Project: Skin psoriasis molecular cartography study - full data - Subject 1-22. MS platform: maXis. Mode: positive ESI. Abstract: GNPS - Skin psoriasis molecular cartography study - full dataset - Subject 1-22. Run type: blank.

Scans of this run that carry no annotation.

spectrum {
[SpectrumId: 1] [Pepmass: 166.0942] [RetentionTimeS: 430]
mz	I(rel)
105.043	633
109.024	597
122.096	729
124.087	1457
124.118	801
125.083	848
149.095	490
166.097	9999
}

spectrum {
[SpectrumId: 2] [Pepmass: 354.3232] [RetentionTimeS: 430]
mz	I(rel)
90.981	645
95.018	2419
101.035	599
113.076	668
117.078	599
121.065	461
123.119	403
125.129	749
153.096	461
178.129	599
251.296	622
272.152	691
312.120	541
313.293	2131
314.288	495
330.287	841
331.301	9999
332.306	3894
333.301	1589
349.311	2522
354.318	9379
}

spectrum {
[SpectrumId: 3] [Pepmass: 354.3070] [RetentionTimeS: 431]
mz	I(rel)
96.012	465
107.051	457
125.133	557
129.066	449
131.092	465
145.068	574
147.086	407
230.139	757
259.072	449
286.110	416
313.291	2810
314.291	1181
329.283	424
331.302	9999
332.306	2902
333.286	607
349.322	532
}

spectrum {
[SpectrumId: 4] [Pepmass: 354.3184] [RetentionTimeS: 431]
mz	I(rel)
107.049	428
131.092	599
313.287	2256
314.289	565
331.302	9999
332.305	2074
349.314	850
354.317	7079
}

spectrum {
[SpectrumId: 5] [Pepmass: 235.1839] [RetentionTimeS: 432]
mz	I(rel)
86.096	9999
168.969	4867
}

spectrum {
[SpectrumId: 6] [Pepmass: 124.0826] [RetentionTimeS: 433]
mz	I(rel)
83.055	429
107.057	368
124.086	9999
}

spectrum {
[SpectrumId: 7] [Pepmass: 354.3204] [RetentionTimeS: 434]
mz	I(rel)
75.027	510
95.015	680
97.101	432
117.074	411
131.085	666
211.042	446
257.222	411
295.276	673
313.291	2514
331.302	9999
332.308	3469
333.304	807
349.315	545
354.319	8930
}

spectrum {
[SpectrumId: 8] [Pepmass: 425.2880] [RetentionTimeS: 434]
mz	I(rel)
277.939	427
283.836	484
284.057	627
307.155	555
321.058	527
323.214	342
324.325	2350
325.342	627
367.262	812
408.130	541
423.269	456
425.286	9999
}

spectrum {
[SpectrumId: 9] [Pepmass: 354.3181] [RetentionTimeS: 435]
mz	I(rel)
95.016	829
97.102	335
113.073	598
117.077	526
131.088	494
145.067	463
145.103	1084
147.084	582
149.094	319
175.121	590
267.194	367
272.151	438
288.240	407
296.284	486
313.297	1348
331.303	7353
332.303	1188
333.305	367
349.247	486
349.318	806
352.236	550
354.318	9999
}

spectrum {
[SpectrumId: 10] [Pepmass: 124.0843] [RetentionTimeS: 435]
mz	I(rel)
123.826	219
124.039	1442
124.086	9999
124.240	227
}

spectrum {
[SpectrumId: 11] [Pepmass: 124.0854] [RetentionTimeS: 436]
mz	I(rel)
106.073	88
115.964	390
124.087	9999
}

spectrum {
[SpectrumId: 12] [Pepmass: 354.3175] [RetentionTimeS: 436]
mz	I(rel)
97.046	683
97.101	903
100.059	706
113.027	602
115.073	567
117.073	1111
131.089	903
148.091	590
149.094	532
165.095	555
173.128	856
237.202	451
261.091	463
293.272	868
311.278	440
313.292	1944
314.289	787
329.294	498
331.303	9999
332.307	4294
333.301	1539
337.206	509
349.322	729
352.253	602
352.320	521
354.318	7558
}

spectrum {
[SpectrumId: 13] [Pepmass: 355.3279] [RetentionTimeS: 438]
mz	I(rel)
101.038	481
117.075	558
117.089	536
119.089	503
121.071	897
131.089	580
135.085	766
147.081	1006
149.094	700
191.145	930
193.127	908
209.072	405
257.224	438
285.270	711
313.288	984
331.300	9999
332.310	4836
333.307	995
339.368	416
349.304	591
349.342	460
350.317	744
353.264	1171
353.304	635
355.325	2396
}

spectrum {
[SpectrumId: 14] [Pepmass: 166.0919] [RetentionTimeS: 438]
mz	I(rel)
89.061	5524
120.080	9999
124.089	6014
125.075	3075
}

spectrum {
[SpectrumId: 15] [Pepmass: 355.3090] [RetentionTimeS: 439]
mz	I(rel)
107.049	435
113.077	537
117.073	1112
131.090	550
147.084	933
192.976	435
271.244	428
313.291	1501
331.301	9999
332.307	4050
333.311	658
349.313	1074
353.265	1144
}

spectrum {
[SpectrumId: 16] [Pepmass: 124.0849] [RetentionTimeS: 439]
mz	I(rel)
124.037	2578
124.086	9999
124.382	308
}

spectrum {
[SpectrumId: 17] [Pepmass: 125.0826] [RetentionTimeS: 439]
mz	I(rel)
124.038	874
124.086	9999
125.039	76
125.071	1656
}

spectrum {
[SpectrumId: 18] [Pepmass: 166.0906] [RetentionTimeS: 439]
mz	I(rel)
120.079	5913
122.005	2729
123.114	6667
124.084	6213
125.085	5608
127.067	9999
}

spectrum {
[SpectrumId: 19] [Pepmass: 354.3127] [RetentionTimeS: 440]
mz	I(rel)
94.042	504
95.014	1218
117.073	812
131.087	677
132.092	812
149.097	496
155.124	474
229.193	466
291.246	691
296.292	444
313.288	2151
314.295	1128
331.302	9999
332.301	1820
349.311	707
}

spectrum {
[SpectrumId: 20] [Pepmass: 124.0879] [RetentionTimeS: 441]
mz	I(rel)
116.967	228
124.086	9999
}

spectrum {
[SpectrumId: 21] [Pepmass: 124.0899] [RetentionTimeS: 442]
mz	I(rel)
98.960	385
124.088	9999
}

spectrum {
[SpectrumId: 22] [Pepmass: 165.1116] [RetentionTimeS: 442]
mz	I(rel)
120.080	2351
124.084	5405
148.092	2106
165.113	9999
}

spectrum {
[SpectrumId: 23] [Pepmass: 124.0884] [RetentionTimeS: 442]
mz	I(rel)
123.093	953
124.038	2749
124.087	9999
}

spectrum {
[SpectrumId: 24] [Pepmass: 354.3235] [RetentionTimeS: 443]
mz	I(rel)
77.005	449
95.017	872
99.062	820
111.058	579
112.127	466
125.075	406
131.091	648
147.084	1019
148.080	527
167.185	587
181.087	613
223.103	423
233.081	501
313.297	2685
324.963	535
329.278	458
331.302	9999
332.302	3386
333.302	786
349.314	1598
354.322	8266
}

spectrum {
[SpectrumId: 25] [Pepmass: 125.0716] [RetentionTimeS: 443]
mz	I(rel)
102.972	6615
115.966	9999
}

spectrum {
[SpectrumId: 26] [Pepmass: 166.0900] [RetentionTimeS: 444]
mz	I(rel)
124.038	5795
124.089	9999
125.076	7223
125.994	4841
148.079	4366
}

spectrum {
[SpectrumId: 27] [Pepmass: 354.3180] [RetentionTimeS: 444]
mz	I(rel)
95.016	762
99.064	981
114.080	526
117.074	1025
131.093	780
135.084	578
141.112	578
144.095	456
181.078	464
303.288	657
313.292	1814
330.294	578
331.302	9999
332.310	1937
333.311	1411
354.318	7553
}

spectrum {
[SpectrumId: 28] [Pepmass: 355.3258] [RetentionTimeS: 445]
mz	I(rel)
77.008	514
79.021	447
99.118	550
117.076	465
136.081	423
313.290	2436
314.294	937
331.303	9999
332.304	1886
349.308	496
350.307	478
353.279	859
355.324	2104
}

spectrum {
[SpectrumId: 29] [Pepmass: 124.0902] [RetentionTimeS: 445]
mz	I(rel)
101.057	177
107.060	631
124.087	9999
}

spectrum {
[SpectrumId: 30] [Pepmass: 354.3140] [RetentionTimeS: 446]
mz	I(rel)
93.035	543
95.016	509
97.049	584
99.059	821
103.056	572
113.079	491
117.076	1127
135.087	578
148.096	416
313.294	2191
314.296	803
331.302	9999
332.310	2185
349.313	1202
}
